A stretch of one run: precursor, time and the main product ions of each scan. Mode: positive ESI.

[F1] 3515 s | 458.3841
<peaks>
(440.0191,67%)
(422.1800,23%)
(411.8961,72%)
(405.2841,47%)
(369.0100,32%)
(333.1660,36%)
(326.0420,30%)
(315.3290,62%)
(278.8300,24%)
(202.8210,36%)
(155.0921,28%)
(127.0080,100%)
(88.1000,32%)
(56.9030,32%)
</peaks>

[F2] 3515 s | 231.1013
<peaks>
(213.0041,42%)
(189.1190,49%)
(185.0861,39%)
(173.0781,40%)
(160.9800,82%)
(146.9550,40%)
(145.0700,39%)
(133.0741,65%)
(121.0571,41%)
(108.9980,43%)
(84.9631,33%)
(80.9780,56%)
(68.9820,100%)
(56.9830,71%)
</peaks>

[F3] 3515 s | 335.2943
<peaks>
(307.3130,13%)
(289.2110,10%)
(261.0821,9%)
(241.1440,24%)
(233.1670,8%)
(219.1850,9%)
(149.0291,100%)
(137.0750,9%)
(123.0291,17%)
(121.0090,32%)
(85.0540,28%)
(82.9760,8%)
(81.0121,7%)
(57.0110,19%)
</peaks>

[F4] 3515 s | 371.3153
<peaks>
(357.1410,44%)
(354.9880,19%)
(300.9990,14%)
(287.0010,100%)
(284.9961,48%)
(168.9521,14%)
(149.0300,17%)
(147.1580,16%)
(128.9380,39%)
(110.9651,22%)
(92.9741,13%)
(91.0101,78%)
(74.9520,16%)
(72.9471,82%)
</peaks>

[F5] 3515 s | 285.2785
<peaks>
(270.1080,34%)
(262.8740,28%)
(244.9121,28%)
(218.8990,78%)
(217.1550,41%)
(201.0020,20%)
(162.9870,100%)
(160.9181,46%)
(159.9270,25%)
(145.0410,59%)
(85.0440,31%)
(83.8871,14%)
(70.9500,21%)
(56.9381,58%)
</peaks>

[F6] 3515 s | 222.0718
<peaks>
(208.0600,6%)
(204.1380,56%)
(166.0881,7%)
(162.0730,9%)
(140.1390,6%)
(134.0340,5%)
(120.1061,4%)
(106.9750,4%)
(92.0790,64%)
(91.0730,100%)
(87.0890,11%)
(80.9920,4%)
(73.9871,55%)
(72.9810,93%)
</peaks>

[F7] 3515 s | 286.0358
<peaks>
(270.2990,24%)
(262.9731,36%)
(245.2280,22%)
(244.9010,36%)
(218.9570,88%)
(217.0571,40%)
(171.1010,31%)
(162.9551,100%)
(160.8740,54%)
(144.9300,66%)
(143.1000,32%)
(99.1381,33%)
(85.0411,53%)
(56.9530,48%)
</peaks>

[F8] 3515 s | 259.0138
<peaks>
(240.9380,48%)
(214.9810,55%)
(212.9790,73%)
(184.9660,50%)
(182.9230,43%)
(166.9550,47%)
(158.9250,67%)
(157.0941,46%)
(128.9020,100%)
(110.9390,68%)
(100.9930,89%)
(99.0130,55%)
(81.1101,37%)
(56.9900,88%)
</peaks>

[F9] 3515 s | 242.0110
<peaks>
(223.9581,23%)
(216.0740,50%)
(213.9731,21%)
(196.0460,21%)
(186.0801,14%)
(182.1910,14%)
(159.9480,20%)
(157.8780,100%)
(125.9531,20%)
(95.0691,27%)
(87.9050,22%)
(86.1050,35%)
(80.9270,13%)
(57.0250,13%)
</peaks>

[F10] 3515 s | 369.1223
<peaks>
(356.0140,48%)
(302.0030,23%)
(285.9840,100%)
(285.1860,23%)
(147.0390,32%)
(130.0850,25%)
(128.9731,73%)
(111.1210,51%)
(101.0650,39%)
(92.0890,22%)
(91.0611,82%)
(74.0020,23%)
(72.9631,69%)
(56.9950,19%)
</peaks>

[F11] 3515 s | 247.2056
<peaks>
(229.1541,34%)
(224.0681,100%)
(219.0150,26%)
(177.0601,19%)
(162.9510,27%)
(148.9870,26%)
(145.0930,21%)
(121.0300,29%)
(116.0491,31%)
(109.0730,17%)
(106.9300,20%)
(100.0480,45%)
(69.0850,23%)
(56.9130,17%)
</peaks>

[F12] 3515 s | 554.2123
<peaks>
(373.0190,39%)
(370.9420,41%)
(301.8600,30%)
(301.0500,31%)
(298.9900,51%)
(297.0800,71%)
(241.0970,100%)
(240.2910,30%)
(238.9731,29%)
(228.0970,33%)
(225.0421,48%)
(223.0730,75%)
(222.1670,32%)
(221.1161,53%)
</peaks>

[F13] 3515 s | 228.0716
<peaks>
(210.1091,22%)
(199.9311,15%)
(105.0790,10%)
(95.0970,15%)
(88.0281,25%)
(84.0641,55%)
(82.9980,45%)
(74.0160,13%)
(72.8781,25%)
(71.0870,10%)
(60.0330,38%)
(56.9981,20%)
(55.9160,47%)
(54.9291,100%)
</peaks>

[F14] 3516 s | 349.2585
<peaks>
(331.1060,8%)
(262.1461,5%)
(261.0511,5%)
(228.9480,32%)
(226.2350,6%)
(204.9621,5%)
(148.9950,26%)
(147.0030,100%)
(116.9771,6%)
(109.0480,7%)
(99.9030,9%)
(99.0111,10%)
(70.9520,10%)
(56.9100,25%)
</peaks>

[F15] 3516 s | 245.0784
<peaks>
(222.0090,77%)
(218.8781,16%)
(216.9951,73%)
(204.0780,48%)
(179.0180,18%)
(162.9200,100%)
(160.9380,76%)
(158.9940,23%)
(144.9691,73%)
(140.0170,23%)
(98.9470,34%)
(84.0220,26%)
(83.0720,23%)
(54.9670,21%)
</peaks>

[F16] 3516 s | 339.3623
<peaks>
(278.9141,19%)
(242.9630,17%)
(215.0061,18%)
(191.0010,17%)
(178.9330,18%)
(148.8920,26%)
(143.1041,14%)
(111.1401,15%)
(97.0451,48%)
(95.0931,36%)
(83.0570,45%)
(70.9850,31%)
(69.0370,40%)
(57.0000,100%)
</peaks>

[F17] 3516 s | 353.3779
<peaks>
(335.0760,21%)
(236.8250,22%)
(229.9401,22%)
(149.0901,30%)
(142.8321,25%)
(134.9980,25%)
(128.9880,21%)
(111.0611,30%)
(100.0080,64%)
(99.1010,84%)
(83.0450,47%)
(70.9890,54%)
(69.0030,31%)
(57.0171,100%)
</peaks>

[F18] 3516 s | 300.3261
<peaks>
(283.8951,41%)
(282.1170,68%)
(257.8820,36%)
(177.1201,31%)
(123.0550,31%)
(111.0740,63%)
(97.0430,52%)
(88.9810,52%)
(86.0351,78%)
(84.9731,59%)
(83.1021,30%)
(71.0340,45%)
(56.9700,100%)
(55.0400,29%)
</peaks>

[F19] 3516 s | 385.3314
<peaks>
(312.9760,5%)
(299.1111,23%)
(295.1620,16%)
(280.9790,4%)
(243.9150,7%)
(239.0211,42%)
(227.0350,15%)
(224.9830,100%)
(221.1060,41%)
(167.0380,18%)
(159.9830,5%)
(149.0090,19%)
(90.9451,13%)
(73.0041,16%)
</peaks>

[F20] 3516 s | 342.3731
<peaks>
(325.9280,18%)
(240.1000,12%)
(212.2371,12%)
(210.1511,11%)
(153.1220,12%)
(100.0461,63%)
(98.9840,100%)
(85.1000,20%)
(83.0320,19%)
(74.0211,16%)
(73.0151,26%)
(70.9771,23%)
(57.0060,33%)
(54.8991,14%)
</peaks>

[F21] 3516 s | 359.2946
<peaks>
(341.0341,4%)
(270.0960,18%)
(269.1100,5%)
(226.0390,5%)
(177.0140,3%)
(100.0420,44%)
(99.0090,100%)
(90.9580,3%)
(72.9400,3%)
(54.9360,10%)
</peaks>

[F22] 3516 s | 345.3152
<peaks>
(328.2920,6%)
(327.0490,6%)
(222.0560,100%)
(215.1081,4%)
(203.9720,13%)
(187.0600,3%)
(175.1340,4%)
(163.1450,3%)
(148.9870,5%)
(145.0081,3%)
(135.0100,4%)
(121.1400,4%)
(119.1580,4%)
(109.1160,6%)
</peaks>

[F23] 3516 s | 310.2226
<peaks>
(292.3250,7%)
(282.0340,6%)
(267.8830,7%)
(265.2121,10%)
(239.0901,8%)
(224.8780,8%)
(180.9650,5%)
(163.0330,6%)
(141.1101,7%)
(100.9760,100%)
(69.0320,6%)
(59.9850,12%)
(59.0750,60%)
(56.9850,13%)
</peaks>

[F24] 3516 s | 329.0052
<peaks>
(313.1501,7%)
(312.0710,6%)
(248.9820,7%)
(241.0080,27%)
(228.1260,5%)
(223.2200,7%)
(222.8960,9%)
(221.9370,6%)
(201.1510,5%)
(149.1080,36%)
(102.0661,8%)
(98.9660,42%)
(91.0400,100%)
(57.0171,10%)
</peaks>

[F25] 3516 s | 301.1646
<peaks>
(283.0721,40%)
(259.8141,17%)
(255.0841,55%)
(241.9990,100%)
(216.0280,43%)
(210.9590,17%)
(133.1550,16%)
(126.1360,30%)
(113.0060,28%)
(99.0170,15%)
(95.1330,22%)
(86.0460,16%)
(69.0980,24%)
(57.0100,16%)
</peaks>

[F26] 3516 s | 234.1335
<peaks>
(217.0361,97%)
(216.0641,10%)
(173.0820,100%)
(155.0661,73%)
(147.1190,10%)
(128.9171,15%)
(127.0560,7%)
(117.1151,9%)
(111.1050,69%)
(101.0721,7%)
(89.0770,16%)
(83.1060,20%)
(70.9950,16%)
(56.8980,10%)
</peaks>

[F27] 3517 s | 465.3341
<peaks>
(448.0061,10%)
(432.1970,29%)
(431.7590,10%)
(430.2010,13%)
(361.9831,100%)
(361.1830,32%)
(360.8090,10%)
(359.7880,13%)
(344.0800,18%)
(223.9590,15%)
(223.0300,10%)
(219.0721,9%)
(91.1210,11%)
(72.9320,14%)
</peaks>

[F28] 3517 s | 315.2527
<peaks>
(299.1741,38%)
(259.8221,38%)
(227.0930,86%)
(216.0620,44%)
(202.9380,47%)
(149.0640,40%)
(140.1050,69%)
(123.0540,32%)
(121.0180,36%)
(102.0690,32%)
(90.9240,47%)
(71.0270,40%)
(56.9170,100%)
(54.9810,71%)
</peaks>

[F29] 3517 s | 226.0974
<peaks>
(83.0451,48%)
(72.9611,17%)
(55.0601,100%)
</peaks>

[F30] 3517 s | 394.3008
<peaks>
(394.2970,100%)
(342.1380,6%)
(326.0620,10%)
(281.2720,10%)
(252.9870,19%)
(227.1640,8%)
(193.1030,10%)
(150.9940,11%)
(149.9350,7%)
(143.0180,8%)
(131.1190,7%)
(113.1441,15%)
(84.9770,8%)
(82.9770,8%)
</peaks>

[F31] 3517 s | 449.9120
<peaks>
(432.3051,24%)
(386.2740,18%)
(361.9821,23%)
(355.1190,43%)
(346.2780,19%)
(338.2000,18%)
(323.0410,18%)
(320.8250,17%)
(308.9750,25%)
(210.9140,47%)
(208.8671,70%)
(98.9911,100%)
(90.9940,40%)
(74.9281,21%)
</peaks>

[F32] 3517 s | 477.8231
<peaks>
(384.9231,45%)
(371.8801,100%)
(300.9790,73%)
(299.8820,46%)
(298.2170,50%)
(297.9170,59%)
(296.0381,64%)
(241.9771,48%)
(241.1060,88%)
(227.9250,55%)
(227.0350,73%)
(226.0140,61%)
(169.0011,43%)
(167.0220,60%)
</peaks>

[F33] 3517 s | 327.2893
<peaks>
(309.0480,4%)
(251.0500,15%)
(233.0390,34%)
(229.1131,9%)
(228.0660,6%)
(174.9310,9%)
(152.9801,12%)
(127.0430,4%)
(113.1010,6%)
(98.9680,100%)
(95.0220,10%)
(71.0531,4%)
(67.0190,6%)
(56.9930,10%)
</peaks>

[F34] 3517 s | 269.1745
<peaks>
(99.0100,100%)
(81.0060,4%)
(71.0460,3%)
(68.9420,4%)
(56.9160,8%)
(54.9031,29%)
</peaks>

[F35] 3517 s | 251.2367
<peaks>
(233.0710,9%)
(227.9911,3%)
(191.1651,4%)
(177.0061,4%)
(152.9870,5%)
(148.8970,27%)
(135.1260,3%)
(120.0920,7%)
(105.0220,4%)
(99.0451,23%)
(95.0431,13%)
(58.9431,100%)
(56.8960,11%)
</peaks>

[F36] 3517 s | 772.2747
<peaks>
(625.5290,38%)
(593.2021,33%)
(429.1120,25%)
(309.1460,29%)
(301.2400,42%)
(299.0930,37%)
(297.1271,37%)
(238.9860,52%)
(227.1110,26%)
(225.9391,32%)
(225.1611,33%)
(223.0950,26%)
(221.1290,100%)
(149.0630,39%)
</peaks>

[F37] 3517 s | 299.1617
<peaks>
(284.9800,33%)
(283.0210,57%)
(281.0360,100%)
(253.2281,18%)
(229.0320,17%)
(111.1510,16%)
(99.0890,16%)
(97.0650,20%)
(95.0221,22%)
(82.9251,22%)
(81.0711,18%)
(71.0510,34%)
(56.9070,71%)
(54.8990,40%)
</peaks>

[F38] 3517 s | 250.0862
<peaks>
(235.1100,85%)
(229.0790,14%)
(224.0660,22%)
(196.1460,37%)
(189.1041,13%)
(169.8781,10%)
(165.0091,12%)
(154.1340,23%)
(150.0100,24%)
(149.0981,14%)
(119.9850,10%)
(101.0021,32%)
(94.8760,15%)
(58.8900,100%)
</peaks>

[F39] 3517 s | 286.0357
<peaks>
(270.8900,14%)
(269.1281,37%)
(217.9491,24%)
(172.0110,21%)
(162.8641,15%)
(161.8841,25%)
(160.9021,31%)
(111.1060,75%)
(99.0090,100%)
(81.1001,15%)
(69.0470,83%)
(62.9061,27%)
(56.9500,14%)
(54.9400,29%)
</peaks>

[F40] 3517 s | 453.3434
<peaks>
(444.3890,15%)
(435.3220,100%)
(430.9860,8%)
(389.9520,24%)
(381.0700,14%)
(361.3631,10%)
(339.8141,15%)
(336.3190,9%)
(294.9650,9%)
(276.7770,11%)
(210.0380,22%)
(199.0920,8%)
(182.1850,8%)
(180.1281,11%)
</peaks>

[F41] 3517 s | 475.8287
<peaks>
(369.0591,85%)
(355.0340,11%)
(299.3220,40%)
(298.9970,44%)
(295.0850,79%)
(281.0490,15%)
(239.1001,100%)
(226.9900,16%)
(225.0350,83%)
(221.0990,83%)
(167.0560,47%)
(149.0310,50%)
(91.1260,12%)
(72.9711,13%)
</peaks>

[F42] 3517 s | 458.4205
<peaks>
(458.4191,100%)
(441.0670,19%)
(440.3621,16%)
(322.8370,13%)
(244.0570,13%)
(228.0301,18%)
(227.2030,20%)
(208.1630,16%)
(202.0501,15%)
(181.0530,21%)
(152.9850,18%)
(127.0800,64%)
(108.9991,15%)
(86.1030,24%)
</peaks>

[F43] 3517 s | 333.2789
<peaks>
(315.1190,55%)
(271.1671,34%)
(257.1120,35%)
(230.9101,39%)
(219.0800,38%)
(187.0330,30%)
(148.9670,31%)
(146.8400,30%)
(120.9891,56%)
(99.0110,100%)
(89.0731,29%)
(80.8920,36%)
(58.9110,35%)
(56.9610,41%)
</peaks>

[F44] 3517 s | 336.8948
<peaks>
(319.2470,80%)
(310.0570,29%)
(308.6800,100%)
(303.0150,38%)
(301.8550,28%)
(290.9690,95%)
(279.0211,43%)
(251.0620,29%)
(183.1400,33%)
(163.0421,28%)
(150.9760,30%)
(121.0840,62%)
(120.0531,47%)
(107.0221,37%)
</peaks>

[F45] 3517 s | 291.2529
<peaks>
(273.1941,100%)
(233.0710,34%)
(231.0450,46%)
(163.0151,31%)
(137.1200,49%)
(123.0370,59%)
(121.1070,56%)
(104.9830,40%)
(101.1270,38%)
(85.0121,45%)
(80.9490,44%)
(70.9730,41%)
(58.9790,35%)
(56.9731,92%)
</peaks>

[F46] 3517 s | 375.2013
<peaks>
(357.3460,76%)
(356.8820,47%)
(329.2320,56%)
(286.8351,41%)
(237.2240,29%)
(233.1620,37%)
(231.1491,38%)
(201.1980,28%)
(109.1080,26%)
(107.0050,26%)
(98.9400,100%)
(90.9710,48%)
(74.9610,30%)
(74.0790,25%)
</peaks>

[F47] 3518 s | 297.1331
<peaks>
(282.9020,18%)
(281.2420,11%)
(228.9610,21%)
(227.0201,100%)
(225.9320,14%)
(224.9881,31%)
(90.9501,25%)
(85.0611,10%)
(74.9460,9%)
(73.0030,29%)
(71.0321,10%)
(69.1000,12%)
(56.9600,24%)
(54.9951,19%)
</peaks>

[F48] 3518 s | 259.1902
<peaks>
(241.1260,78%)
(215.0741,72%)
(212.8110,53%)
(185.0821,59%)
(175.1050,67%)
(148.9270,53%)
(146.9751,76%)
(129.0190,85%)
(121.1121,67%)
(111.1441,63%)
(101.0810,100%)
(95.1081,60%)
(68.9030,48%)
(56.9100,75%)
</peaks>

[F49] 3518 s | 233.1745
<peaks>
(215.1321,99%)
(204.9840,59%)
(177.1261,44%)
(159.0171,68%)
(157.0041,42%)
(146.9030,43%)
(145.0880,45%)
(137.0901,42%)
(135.0771,67%)
(121.0800,68%)
(104.9761,51%)
(95.1000,76%)
(59.0010,45%)
(56.9560,100%)
</peaks>

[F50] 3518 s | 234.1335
<peaks>
(218.0740,4%)
(217.1320,8%)
(192.9961,4%)
(179.1340,100%)
(175.1021,5%)
(163.0370,4%)
(160.9810,4%)
(123.0470,9%)
(110.9810,3%)
(101.0510,9%)
(95.0000,7%)
(81.0780,3%)
(56.9571,99%)
</peaks>

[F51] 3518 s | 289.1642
<peaks>
(271.1370,100%)
(215.0701,31%)
(177.1621,37%)
(144.8270,26%)
(137.0361,29%)
(122.9861,38%)
(121.0560,28%)
(119.1040,31%)
(107.1110,33%)
(98.9831,89%)
(90.8690,26%)
(83.0460,38%)
(71.0991,40%)
(69.0541,25%)
</peaks>

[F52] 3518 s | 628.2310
<peaks>
(355.0661,36%)
(301.0880,39%)
(298.9920,59%)
(297.1360,55%)
(295.1750,36%)
(242.9820,34%)
(241.1910,38%)
(240.8840,47%)
(239.0500,100%)
(226.8940,38%)
(225.0970,40%)
(224.7840,53%)
(222.9430,87%)
(166.9770,86%)
</peaks>

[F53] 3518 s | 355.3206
<peaks>
(284.9710,100%)
(268.9441,18%)
(91.0171,60%)
(73.0260,68%)
(70.9820,4%)
(56.9340,5%)
</peaks>

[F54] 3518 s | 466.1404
<peaks>
(437.8101,16%)
(433.1221,73%)
(430.9641,29%)
(430.1081,16%)
(379.2430,14%)
(362.9970,50%)
(362.1060,16%)
(360.9710,100%)
(360.0050,12%)
(344.8780,15%)
(335.8750,20%)
(223.1411,18%)
(168.9470,16%)
(73.9710,22%)
</peaks>

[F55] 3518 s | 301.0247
<peaks>
(283.0690,44%)
(255.1380,28%)
(242.0580,100%)
(237.0441,17%)
(216.1030,22%)
(215.1351,22%)
(214.7840,24%)
(213.0611,19%)
(211.0890,35%)
(173.0090,15%)
(147.0621,21%)
(133.1210,34%)
(107.0761,18%)
(99.0830,21%)
</peaks>

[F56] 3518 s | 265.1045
<peaks>
(247.1220,52%)
(219.1190,47%)
(209.0570,55%)
(191.1810,34%)
(176.9791,61%)
(173.0571,54%)
(149.0290,100%)
(131.0060,41%)
(123.0890,57%)
(95.0660,54%)
(83.0920,45%)
(68.9861,34%)
(58.9960,73%)
(56.9740,53%)
</peaks>

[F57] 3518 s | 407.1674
<peaks>
(363.1550,49%)
(319.2420,73%)
(310.7650,49%)
(309.1080,52%)
(302.7600,47%)
(302.1980,54%)
(299.8580,45%)
(227.9820,47%)
(226.9111,69%)
(223.1430,51%)
(221.1700,100%)
(148.9880,60%)
(120.0341,59%)
(57.0380,48%)
</peaks>

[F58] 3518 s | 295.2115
<peaks>
(226.9870,18%)
(225.0880,100%)
(91.0510,33%)
(73.0490,14%)
</peaks>

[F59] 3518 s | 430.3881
<peaks>
(359.9961,100%)
(359.0540,34%)
(343.9961,14%)
(325.8730,23%)
(205.0891,14%)
(204.2500,19%)
(203.2091,21%)
(166.9161,19%)
(149.0170,15%)
(140.1220,13%)
(99.0450,36%)
(91.0630,38%)
(73.9251,12%)
(71.1040,17%)
</peaks>

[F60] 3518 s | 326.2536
<peaks>
(298.0630,7%)
(281.1080,9%)
(183.1230,46%)
(165.0791,14%)
(135.8940,8%)
(120.9420,19%)
(117.1110,8%)
(101.0440,9%)
(88.9330,16%)
(87.9420,22%)
(82.9751,9%)
(71.0580,19%)
(58.9661,100%)
(56.9391,27%)
</peaks>

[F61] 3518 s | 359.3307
<peaks>
(270.0690,21%)
(269.1131,5%)
(226.1660,3%)
(100.0270,37%)
(99.0390,100%)
(54.9151,9%)
</peaks>

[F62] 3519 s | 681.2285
<peaks>
(635.0790,28%)
(578.7681,21%)
(553.5800,21%)
(516.6970,21%)
(455.1110,23%)
(369.0740,36%)
(352.8800,25%)
(298.9810,27%)
(295.0850,30%)
(239.0550,100%)
(225.0780,91%)
(221.0640,59%)
(167.0320,34%)
(149.1010,88%)
</peaks>

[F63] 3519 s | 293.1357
<peaks>
(275.1860,7%)
(261.1320,5%)
(222.1021,6%)
(202.0541,4%)
(171.0080,4%)
(149.0020,13%)
(142.9571,4%)
(134.9500,4%)
(123.0800,10%)
(109.1291,5%)
(102.0240,6%)
(101.0431,100%)
(95.1060,6%)
(58.9310,14%)
</peaks>

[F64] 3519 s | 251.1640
<peaks>
(235.0450,84%)
(234.1430,26%)
(228.9220,28%)
(224.1020,30%)
(196.1661,39%)
(195.8251,22%)
(193.0101,15%)
(179.0861,11%)
(151.0910,14%)
(148.9791,18%)
(101.0641,23%)
(59.9580,28%)
(58.9281,100%)
(57.0671,60%)
</peaks>

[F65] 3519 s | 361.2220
<peaks>
(343.2950,29%)
(184.9900,44%)
(163.9641,14%)
(163.0080,35%)
(156.9890,13%)
(128.9301,100%)
(105.0231,15%)
(100.9291,16%)
(99.1301,35%)
(95.1060,13%)
(71.9871,18%)
(70.9850,14%)
(56.9540,26%)
(54.9020,14%)
</peaks>

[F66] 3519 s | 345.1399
<peaks>
(311.1630,11%)
(293.1870,26%)
(290.3161,12%)
(253.2450,15%)
(222.9040,27%)
(222.0331,19%)
(215.0330,12%)
(166.1090,20%)
(128.9661,18%)
(110.8660,15%)
(108.0221,27%)
(98.9891,100%)
(87.0390,12%)
(55.0000,19%)
</peaks>

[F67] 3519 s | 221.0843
<peaks>
(208.9870,10%)
(205.1140,5%)
(177.0021,8%)
(162.9921,4%)
(149.0090,100%)
(135.0530,3%)
(98.9990,4%)
(93.0210,10%)
(91.0431,21%)
(75.0500,7%)
(72.9490,20%)
</peaks>

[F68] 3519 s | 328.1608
<peaks>
(252.1340,4%)
(239.0480,100%)
(233.9750,5%)
(224.8410,38%)
(221.0970,76%)
(171.0360,4%)
(154.0870,7%)
(153.0540,4%)
(149.0150,4%)
(98.9140,21%)
(91.0500,7%)
(72.9041,7%)
(71.0861,4%)
(56.9040,4%)
</peaks>

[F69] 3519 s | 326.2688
<peaks>
(309.1211,7%)
(308.1790,10%)
(242.0511,13%)
(184.8640,6%)
(182.9711,27%)
(161.0031,8%)
(121.0560,28%)
(117.1170,22%)
(95.0680,8%)
(89.0761,13%)
(88.0170,29%)
(71.0380,25%)
(58.9930,100%)
(56.9640,32%)
</peaks>

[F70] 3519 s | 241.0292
<peaks>
(223.0291,51%)
(213.1380,29%)
(166.9791,28%)
(156.8860,32%)
(113.1030,30%)
(109.0681,22%)
(104.8711,23%)
(96.9930,34%)
(94.8950,23%)
(83.0301,55%)
(68.9160,48%)
(56.9491,100%)
(54.9430,53%)
(42.9261,29%)
</peaks>

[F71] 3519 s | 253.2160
<peaks>
(197.2520,68%)
(196.8650,40%)
(179.1330,42%)
(140.9921,75%)
(136.8891,24%)
(122.8990,20%)
(119.1550,23%)
(105.1240,23%)
(99.0370,100%)
(95.0841,25%)
(85.0440,25%)
(69.0041,27%)
(59.0420,22%)
(56.9580,66%)
</peaks>

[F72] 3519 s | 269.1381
<peaks>
(235.1010,4%)
(234.7890,4%)
(158.0860,26%)
(112.0141,5%)
(100.0120,52%)
(99.0830,100%)
(88.9500,5%)
(87.9830,6%)
(82.9270,7%)
(81.0311,5%)
(71.1041,17%)
(56.9950,33%)
(55.9321,9%)
(54.9470,42%)
</peaks>

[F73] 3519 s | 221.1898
<peaks>
(161.0290,4%)
(137.0310,3%)
(95.0390,5%)
(91.0770,96%)
(75.0530,4%)
(72.9911,100%)
</peaks>

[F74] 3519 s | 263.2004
<peaks>
(244.9961,54%)
(218.9930,63%)
(216.9871,85%)
(207.1970,49%)
(162.8390,100%)
(161.9290,51%)
(161.1260,50%)
(144.9400,58%)
(123.0070,50%)
(113.0460,47%)
(108.9920,45%)
(95.0300,55%)
(80.9800,61%)
(69.0231,63%)
</peaks>

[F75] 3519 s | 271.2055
<peaks>
(253.1700,19%)
(229.0010,19%)
(159.1550,18%)
(142.0681,100%)
(130.1030,69%)
(109.1321,25%)
(99.0971,40%)
(95.0550,24%)
(88.0780,68%)
(83.0980,25%)
(81.0740,21%)
(68.8941,25%)
(67.0381,19%)
(56.9500,40%)
</peaks>

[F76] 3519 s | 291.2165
<peaks>
(273.0681,20%)
(245.0860,19%)
(192.9750,20%)
(179.1351,18%)
(149.0690,29%)
(137.0770,22%)
(132.9530,22%)
(123.0050,37%)
(121.0520,36%)
(89.0691,23%)
(81.0501,20%)
(71.0761,40%)
(58.9080,29%)
(56.9520,100%)
</peaks>

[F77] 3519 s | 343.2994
<peaks>
(327.0430,17%)
(325.2180,13%)
(220.0880,47%)
(201.9690,26%)
(163.1060,100%)
(144.9750,11%)
(135.1360,12%)
(105.0751,54%)
(95.0070,14%)
(91.0120,41%)
(74.9980,11%)
(73.9371,10%)
(72.9240,41%)
(56.9481,16%)
</peaks>

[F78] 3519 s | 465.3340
<peaks>
(456.5180,17%)
(449.1641,39%)
(435.2291,41%)
(433.0881,30%)
(398.3111,18%)
(363.3790,25%)
(362.9940,100%)
(362.2790,23%)
(361.9310,26%)
(361.1020,27%)
(358.4281,24%)
(344.9790,62%)
(227.1470,17%)
(183.0841,19%)
</peaks>

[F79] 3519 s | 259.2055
<peaks>
(241.1080,90%)
(214.9310,80%)
(213.1330,65%)
(212.7700,45%)
(203.1841,35%)
(166.8820,42%)
(158.9341,77%)
(149.0990,36%)
(146.9150,48%)
(129.1280,56%)
(110.9941,90%)
(101.0840,100%)
(56.9240,67%)
(54.9741,70%)
</peaks>

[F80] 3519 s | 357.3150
<peaks>
(311.1110,8%)
(287.0470,100%)
(285.0560,8%)
(284.7110,8%)
(283.2360,18%)
(270.8831,16%)
(237.1511,9%)
(123.1480,13%)
(98.9831,19%)
(93.0070,9%)
(91.0510,76%)
(86.0850,9%)
(73.0420,52%)
(56.9940,11%)
</peaks>

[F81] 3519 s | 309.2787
<peaks>
(123.0650,4%)
(117.1241,6%)
(58.9380,100%)
(56.9320,12%)
</peaks>

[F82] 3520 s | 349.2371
<peaks>
(331.0780,5%)
(261.1320,5%)
(229.0310,12%)
(210.1251,6%)
(149.0010,28%)
(147.0460,100%)
(135.0821,5%)
(132.9200,9%)
(117.1080,5%)
(85.1190,10%)
(84.0450,7%)
(70.9650,8%)
(59.0520,7%)
(56.9631,19%)
</peaks>

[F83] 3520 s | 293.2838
<peaks>
(274.8600,6%)
(202.0901,5%)
(149.0280,16%)
(135.1120,9%)
(122.9580,10%)
(120.9990,6%)
(111.0710,6%)
(109.1390,7%)
(102.0600,7%)
(101.0741,100%)
(95.0400,7%)
(71.0910,7%)
(59.0280,14%)
(57.0121,23%)
</peaks>

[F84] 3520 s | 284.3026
<peaks>
(143.0410,100%)
(141.9850,98%)
(89.0950,22%)
(87.9871,47%)
(56.9710,4%)
(55.8950,4%)
(55.0060,14%)
</peaks>

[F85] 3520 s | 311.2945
<peaks>
(239.1200,100%)
(227.0520,7%)
(225.0520,39%)
(221.0550,64%)
(97.0770,3%)
(91.1210,15%)
(72.9530,18%)
(56.9831,6%)
</peaks>

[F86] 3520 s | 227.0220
<peaks>
(150.9890,7%)
(123.0180,4%)
(115.1021,9%)
(114.0540,12%)
(109.0530,7%)
(108.0630,35%)
(105.0180,5%)
(100.1131,100%)
(95.1301,6%)
(88.0481,6%)
(83.0810,6%)
(68.9471,19%)
(56.9691,4%)
(54.9930,13%)
</peaks>

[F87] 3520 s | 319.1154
<peaks>
(301.2250,13%)
(282.8981,10%)
(273.1970,13%)
(225.0600,41%)
(223.1180,14%)
(199.0181,11%)
(159.0321,12%)
(149.1311,12%)
(121.0141,61%)
(112.9181,11%)
(98.9240,100%)
(97.0581,11%)
(95.1200,18%)
(74.9750,13%)
</peaks>

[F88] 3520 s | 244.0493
<peaks>
(226.1760,5%)
(216.0421,18%)
(162.0450,6%)
(159.8720,41%)
(141.9980,4%)
(141.0401,4%)
(132.0970,7%)
(129.9530,5%)
(112.0240,13%)
(102.9951,5%)
(84.9670,11%)
(83.0380,100%)
(72.9990,25%)
(54.9141,68%)
</peaks>

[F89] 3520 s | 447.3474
<peaks>
(362.0230,70%)
(361.4440,21%)
(360.9771,41%)
(359.9211,16%)
(343.9850,20%)
(167.1100,18%)
(149.9160,36%)
(149.0130,100%)
(90.9710,21%)
(86.0430,14%)
(85.0770,17%)
(72.9830,17%)
(71.0020,24%)
(56.9330,23%)
</peaks>

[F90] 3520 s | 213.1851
<peaks>
(156.9680,21%)
(141.0810,34%)
(126.1430,29%)
(121.0100,26%)
(109.1410,23%)
(107.0680,24%)
(99.0700,58%)
(97.0431,31%)
(82.9800,29%)
(81.0380,21%)
(68.9510,100%)
(56.9720,39%)
(54.9421,47%)
(42.9080,21%)
</peaks>

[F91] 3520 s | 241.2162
<peaks>
(223.0390,63%)
(213.1051,38%)
(198.9950,32%)
(121.0691,32%)
(113.9350,31%)
(111.0871,46%)
(107.0030,42%)
(104.9680,47%)
(97.0771,61%)
(95.0580,60%)
(83.0670,94%)
(68.9990,95%)
(57.0590,100%)
(54.9050,61%)
</peaks>

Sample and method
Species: Homo sapiens
Mass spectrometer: Orbitrap Eclipse
Preparation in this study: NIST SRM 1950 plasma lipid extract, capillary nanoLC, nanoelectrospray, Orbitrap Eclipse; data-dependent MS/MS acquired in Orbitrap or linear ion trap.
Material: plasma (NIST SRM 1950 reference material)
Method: MS/MS in quadrupole linear ion trap
Dataset: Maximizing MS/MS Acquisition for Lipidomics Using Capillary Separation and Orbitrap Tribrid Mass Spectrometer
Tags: lipidomics, nanoLC, tribrid instrument
